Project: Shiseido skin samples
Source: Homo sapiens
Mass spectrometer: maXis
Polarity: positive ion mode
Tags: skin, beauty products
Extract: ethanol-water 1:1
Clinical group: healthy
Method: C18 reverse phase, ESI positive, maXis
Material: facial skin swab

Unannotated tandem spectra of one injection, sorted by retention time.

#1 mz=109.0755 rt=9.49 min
strong (>30%): 109.078
medium (5-30%): 99.511

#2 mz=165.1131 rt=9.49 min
strong (>30%): 107.061 124.086 145.953 165.116 125.085 122.056 108.058
medium (5-30%): 82.027

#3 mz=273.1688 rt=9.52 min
strong (>30%): 273.166
medium (5-30%): 80.950 107.049 231.951 271.152 269.881 195.137

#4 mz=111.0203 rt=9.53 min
strong (>30%): 106.014

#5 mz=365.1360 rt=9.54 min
strong (>30%): 365.133 347.312
medium (5-30%): 321.161 363.296 158.968 362.698 337.249

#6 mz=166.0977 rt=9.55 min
strong (>30%): 166.095 124.088
medium (5-30%): 148.090 125.078

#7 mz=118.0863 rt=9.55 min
strong (>30%): 118.085
medium (5-30%): 117.107 118.050
weak (<5%): 118.378

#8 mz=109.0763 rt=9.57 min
strong (>30%): 109.077
medium (5-30%): 100.513 100.568 99.512 106.015

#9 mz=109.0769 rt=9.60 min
strong (>30%): 109.077
medium (5-30%): 100.511

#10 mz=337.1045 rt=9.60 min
strong (>30%): 337.105
medium (5-30%): 335.212 168.076 274.823 236.095 278.184
weak (<5%): 319.291 293.106 335.174 183.869

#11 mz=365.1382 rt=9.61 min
strong (>30%): 365.138
medium (5-30%): 240.947 347.225 298.871 348.262 115.074 158.960 349.230 303.122 162.053 196.877 206.887

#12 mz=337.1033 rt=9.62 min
strong (>30%): 337.105
medium (5-30%): 335.215 153.127 179.177 100.110 137.053 321.288 229.140 119.091 317.869 151.094
weak (<5%): 301.176 158.970

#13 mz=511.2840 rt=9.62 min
strong (>30%): 142.937 511.284
medium (5-30%): 144.937 160.952 82.989 410.981 82.945 254.254 470.359 168.936 465.767 213.042 495.349 475.336
weak (<5%): 145.060

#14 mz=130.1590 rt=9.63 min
strong (>30%): 130.160
medium (5-30%): 117.522

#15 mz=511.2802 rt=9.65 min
strong (>30%): 142.938 511.279
medium (5-30%): 160.945 199.045 144.936 469.373 342.854 376.948 327.105 381.798 493.403 509.350 243.054 178.167 284.919 396.976 285.872 342.956 287.168 509.260

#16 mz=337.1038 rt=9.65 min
strong (>30%): 337.103
medium (5-30%): 151.102 199.956 335.231 279.975 335.184 194.095 82.943 207.103 332.889

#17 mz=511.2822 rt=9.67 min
strong (>30%): 142.938
medium (5-30%): 511.277 99.077 254.240 509.509 144.937 365.276 469.375 300.062 284.283 489.797 160.955 255.257 344.209 349.264 331.049
weak (<5%): 266.991

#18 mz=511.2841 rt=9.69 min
strong (>30%): 142.938
medium (5-30%): 160.949 310.324 486.895 253.266 200.958 507.828 254.248 509.497 370.321 299.306 271.272 492.006 254.270 206.081 278.941 142.916
weak (<5%): 341.292 507.466

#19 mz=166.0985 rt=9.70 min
strong (>30%): 136.955

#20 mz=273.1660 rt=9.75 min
strong (>30%): 273.164 159.167
medium (5-30%): 142.119 216.109 249.965 80.946
weak (<5%): 151.104

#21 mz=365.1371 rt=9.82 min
strong (>30%): 365.139 131.076 160.058 325.051
medium (5-30%): 151.150 363.201 158.964 325.180

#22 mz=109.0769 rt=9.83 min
strong (>30%): 109.077

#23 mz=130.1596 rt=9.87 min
strong (>30%): 130.157
medium (5-30%): 130.079 130.097 130.631

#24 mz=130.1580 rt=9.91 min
strong (>30%): 130.158
medium (5-30%): 111.019 83.992

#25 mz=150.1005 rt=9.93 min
strong (>30%): 150.099 149.088 150.129

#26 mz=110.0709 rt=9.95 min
strong (>30%): 110.072
medium (5-30%): 109.076

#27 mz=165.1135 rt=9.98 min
strong (>30%): 165.110
medium (5-30%): 151.959 135.969 124.086 141.960 118.968 162.007 134.965 139.993 136.960 88.950 150.963 120.967 86.941 143.958

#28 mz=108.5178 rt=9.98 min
strong (>30%): 98.013 89.962 87.006 99.015
medium (5-30%): 88.008 96.011 101.010 100.954 97.009 105.010 90.943
weak (<5%): 98.953

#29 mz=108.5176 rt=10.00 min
strong (>30%): 98.014 87.003 105.015
medium (5-30%): 89.002 107.016 86.007 106.017 90.948 96.007 77.998

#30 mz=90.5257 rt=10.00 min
strong (>30%): 88.023
medium (5-30%): 79.017 79.003 89.022

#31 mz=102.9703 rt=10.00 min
strong (>30%): 84.960 102.970 88.022 97.031
medium (5-30%): 84.982 91.027 97.006

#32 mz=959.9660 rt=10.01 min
strong (>30%): 959.963
medium (5-30%): 768.833 844.375 941.136
weak (<5%): 949.745 177.089 919.825 940.443 871.755 896.174 357.934 677.401 606.404 898.129 181.101 544.761 330.118 957.985 863.686 886.604 957.948 265.053
